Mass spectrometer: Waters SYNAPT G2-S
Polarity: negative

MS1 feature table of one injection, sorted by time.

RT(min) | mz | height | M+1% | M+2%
12.45 | 899.6969 | 7.9e2 | - | -
12.48 | 316.9479 | 1.4e3 | - | -
12.48 | 979.7935 | 6.8e2 | - | -
12.51 | 293.2124 | 6.7e2 | - | -
12.53 | 926.7232 | 1.3e3 | - | -
12.53 | 797.5415 | 1.3e3 | 25 | -
12.53 | 885.7136 | 6.8e2 | - | -
12.58 | 949.7345 | 1.6e3 | - | -
12.58 | 795.5278 | 1.5e3 | 47 | -
12.58 | 326.1883 | 9.4e2 | - | -
12.58 | 941.7171 | 8.6e2 | - | -
12.61 | 978.7774 | 1.9e3 | - | -
12.65 | 383.1889 | 2.1e3 | - | -
12.65 | 283.2647 | 1.8e3 | - | -
12.65 | 120.0566 | 7.3e2 | - | -
12.67 | 351.2510 | 1.1e3 | - | -
12.67 | 130.0408 | 7.0e2 | - | -
12.67 | 157.0113 | 6.9e2 | - | -
12.70 | 925.7294 | 1.2e3 | 53 | 73
12.70 | 950.7198 | 7.3e2 | - | -
12.70 | 431.1916 | 7.2e2 | - | -
12.73 | 764.5796 | 2.9e3 | - | -
12.73 | 807.6260 | 7.9e2 | - | -
12.79 | 266.1513 | 9.7e2 | - | -
12.79 | 953.7450 | 9.1e2 | - | -
12.79 | 923.7158 | 7.1e2 | - | -
12.82 | 407.2480 | 6.3e3 | - | -
12.82 | 765.5790 | 1.3e3 | - | -
12.84 | 765.4792 | 2.9e3 | - | -
12.84 | 769.5111 | 1.5e3 | - | -
12.84 | 770.5147 | 1.2e3 | - | -
12.84 | 796.5267 | 6.8e2 | - | -
12.87 | 959.5954 | 5.3e3 | 55 | -
12.87 | 913.5894 | 3.0e3 | 43 | 19
12.87 | 821.5425 | 2.4e3 | 70 | -
12.87 | 279.2342 | 1.4e3 | - | -
12.87 | 952.7276 | 7.9e2 | - | -
12.90 | 763.5777 | 5.3e3 | - | -
12.90 | 681.3715 | 1.0e3 | 39 | -
12.93 | 806.6268 | 1.7e3 | - | -
12.99 | 959.7282 | 6.9e2 | - | -
13.02 | 791.4981 | 2.9e5 | 45 | 12
13.02 | 277.2186 | 3.8e4 | 19 | -
13.02 | 249.1869 | 1.4e4 | - | -
13.02 | 845.4170 | 9.6e3 | - | -
13.02 | 781.4686 | 9.2e3 | - | -
13.02 | 1035.4998 | 2.0e3 | - | -
13.02 | 415.1471 | 1.2e3 | - | -
13.02 | 253.0935 | 1.2e3 | - | -
13.02 | 205.9664 | 8.9e2 | - | -
13.02 | 703.3897 | 8.6e2 | - | -
13.06 | 981.5832 | 9.8e4 | 54 | 18
13.06 | 935.5768 | 4.3e4 | 55 | 18
13.06 | 703.3572 | 2.9e4 | 37 | 8
13.06 | 657.3508 | 1.4e4 | 32 | -
13.06 | 397.1367 | 8.4e3 | 22 | -
13.06 | 721.3679 | 6.7e3 | 40 | -
13.06 | 379.1257 | 5.5e3 | - | -
13.06 | 675.3613 | 4.2e3 | 49 | -
13.06 | 971.5543 | 3.9e3 | - | -
13.06 | 425.1306 | 3.7e3 | - | -
13.06 | 973.5540 | 2.2e3 | - | -
13.06 | 305.0879 | 8.5e2 | - | -
13.06 | 866.5115 | 8.4e2 | - | -
13.09 | 851.5217 | 3.1e3 | 86 | -
13.12 | 297.1531 | 1.4e3 | - | -
13.12 | 760.6210 | 1.2e3 | - | -
13.12 | 953.7387 | 9.2e2 | 62 | -
13.12 | 266.1536 | 7.9e2 | - | -
13.15 | 220.1469 | 6.8e2 | - | -
13.20 | 926.7254 | 8.4e2 | - | -
13.23 | 953.7540 | 1.0e3 | - | -
13.23 | 826.5627 | 8.0e2 | 53 | -
13.29 | 213.0888 | 7.9e2 | - | -
13.29 | 911.7337 | 7.7e2 | - | -
13.29 | 923.6972 | 7.1e2 | 55 | -
13.32 | 692.5450 | 1.0e3 | - | -
13.32 | 765.5919 | 8.8e2 | - | -
13.32 | 885.7241 | 7.1e2 | - | -
13.34 | 717.5717 | 3.2e3 | - | -
13.34 | 805.6243 | 2.8e3 | - | -
13.34 | 952.7471 | 1.6e3 | - | -
13.34 | 854.5241 | 6.7e2 | - | -
13.39 | 975.7498 | 1.4e3 | - | -
13.39 | 926.7161 | 7.7e2 | - | -
13.42 | 171.0674 | 9.9e2 | - | -
13.42 | 172.0627 | 9.9e2 | - | -
13.42 | 978.7856 | 7.3e2 | 41 | -
13.42 | 147.0674 | 6.7e2 | - | -
13.45 | 112.9852 | 5.1e3 | - | -
13.45 | 332.9207 | 1.3e3 | - | -
13.45 | 844.7443 | 1.3e3 | 36 | -
13.45 | 400.9083 | 1.2e3 | - | -
13.45 | 923.7201 | 8.4e2 | - | -
13.47 | 952.7384 | 1.7e3 | - | -
13.47 | 978.7616 | 1.4e3 | - | -
13.47 | 264.9352 | 8.8e2 | - | -
13.47 | 484.8710 | 8.1e2 | - | -
13.47 | 552.8554 | 6.7e2 | - | -
13.50 | 925.7322 | 9.0e2 | - | -
13.50 | 719.5730 | 8.9e2 | - | -
13.50 | 157.0115 | 8.1e2 | - | -
13.50 | 923.7019 | 7.1e2 | - | -
13.52 | 180.9727 | 3.0e3 | - | -
13.52 | 976.7514 | 1.2e3 | - | -
13.52 | 536.8850 | 1.2e3 | - | -
13.52 | 468.8952 | 1.2e3 | - | -
13.52 | 604.8711 | 1.1e3 | - | -
13.52 | 926.7265 | 1.0e3 | - | -
13.52 | 279.2320 | 7.4e2 | - | -
13.55 | 316.9479 | 5.1e3 | 7 | -
13.55 | 765.5803 | 1.5e3 | - | -
13.55 | 952.7575 | 1.3e3 | - | -
13.55 | 951.7239 | 9.7e2 | - | -
13.55 | 274.8854 | 8.2e2 | - | -
13.58 | 248.9603 | 8.5e3 | - | -
13.58 | 384.9350 | 2.7e3 | - | -
13.58 | 520.9099 | 1.5e3 | - | -
13.58 | 342.8718 | 7.4e2 | - | -
13.58 | 118.9176 | 7.2e2 | - | -
13.58 | 220.1470 | 6.9e2 | - | -
13.60 | 452.9227 | 1.8e3 | - | -
13.60 | 588.8960 | 1.1e3 | - | -
13.63 | 817.5014 | 9.1e2 | - | -
13.65 | 328.9031 | 2.9e3 | - | -
13.65 | 396.8916 | 2.1e3 | - | -
13.65 | 330.8982 | 1.4e3 | - | -
13.68 | 260.9158 | 1.8e3 | - | -
13.68 | 174.8641 | 1.1e3 | - | -
13.70 | 340.8590 | 1.3e4 | - | -
13.70 | 342.8547 | 1.0e4 | - | -
13.70 | 288.9361 | 9.3e3 | - | -
13.70 | 470.8158 | 6.4e3 | - | -
13.70 | 158.9784 | 5.2e3 | - | -
13.70 | 250.8637 | 5.1e3 | - | -
13.70 | 192.9289 | 4.8e3 | - | -
13.70 | 296.8689 | 3.9e3 | - | -
13.70 | 538.8031 | 3.6e3 | - | -
13.70 | 488.7892 | 3.1e3 | - | -
13.70 | 100.9333 | 2.4e3 | - | -
13.70 | 194.9235 | 2.2e3 | - | -
13.70 | 102.9331 | 2.0e3 | - | -
13.70 | 146.9233 | 1.5e3 | - | -
13.70 | 114.9885 | 1.2e3 | - | -
13.70 | 262.9122 | 1.1e3 | - | -
13.70 | 346.8295 | 1.1e3 | - | -
13.70 | 189.9314 | 9.0e2 | - | -
13.70 | 144.9233 | 7.4e2 | - | -
13.73 | 174.9561 | 5.2e4 | 4 | -
13.73 | 322.8865 | 1.4e4 | - | -
13.73 | 130.9662 | 1.1e4 | - | -
13.73 | 324.8824 | 5.6e3 | - | -
13.73 | 276.8813 | 5.5e3 | - | -
13.73 | 146.9607 | 3.8e3 | - | -
13.73 | 305.9181 | 3.0e3 | - | -
13.73 | 319.8896 | 2.9e3 | - | -
13.73 | 372.9016 | 1.8e3 | - | -
13.73 | 344.8353 | 1.6e3 | - | -
13.73 | 390.8726 | 1.4e3 | - | -
13.73 | 178.9477 | 1.3e3 | - | -
13.73 | 337.8620 | 8.5e2 | - | -
13.73 | 102.9707 | 8.1e2 | - | -
13.76 | 242.9433 | 1.5e3 | - | -
13.76 | 316.8701 | 7.7e2 | - | -
13.81 | 187.9414 | 1.1e3 | - | -
13.81 | 231.9319 | 1.1e3 | - | -
13.81 | 184.9502 | 1.0e3 | - | -
13.81 | 304.8678 | 9.0e2 | - | -
13.81 | 311.1677 | 8.5e2 | - | -
13.83 | 134.8649 | 2.6e3 | - | -
13.83 | 132.8674 | 2.3e3 | - | -
13.83 | 324.8631 | 1.2e3 | - | -
13.83 | 276.8977 | 1.1e3 | - | -
13.83 | 338.8588 | 1.0e3 | - | -
13.83 | 136.8622 | 1.0e3 | - | -
13.83 | 210.9498 | 6.7e2 | - | -
13.85 | 196.9199 | 1.1e3 | - | -
13.85 | 392.8488 | 7.3e2 | - | -
13.85 | 178.9779 | 7.2e2 | - | -
13.88 | 150.9154 | 2.7e3 | - | -
13.88 | 151.9230 | 2.2e3 | - | -
13.88 | 466.8159 | 1.4e3 | - | -
13.88 | 291.8829 | 1.2e3 | - | -
13.88 | 303.8617 | 9.7e2 | - | -
13.88 | 357.8385 | 8.1e2 | - | -
13.90 | 320.8863 | 5.0e3 | 8 | -
13.90 | 437.8135 | 1.8e3 | - | -
13.90 | 379.8202 | 1.1e3 | - | -
13.90 | 505.7995 | 7.5e2 | - | -
13.90 | 136.9834 | 7.5e2 | - | -
13.90 | 143.9351 | 7.0e2 | - | -
13.93 | 239.9028 | 5.9e3 | - | -
13.93 | 336.8586 | 5.2e3 | 14 | -
13.93 | 235.9258 | 4.4e3 | 9 | -
13.93 | 102.9484 | 2.8e3 | - | -
13.93 | 206.9727 | 1.6e3 | - | -
13.93 | 326.8296 | 1.2e3 | - | -
13.93 | 163.9409 | 1.0e3 | - | -
13.93 | 441.7899 | 8.8e2 | - | -
13.93 | 267.8431 | 8.8e2 | - | -
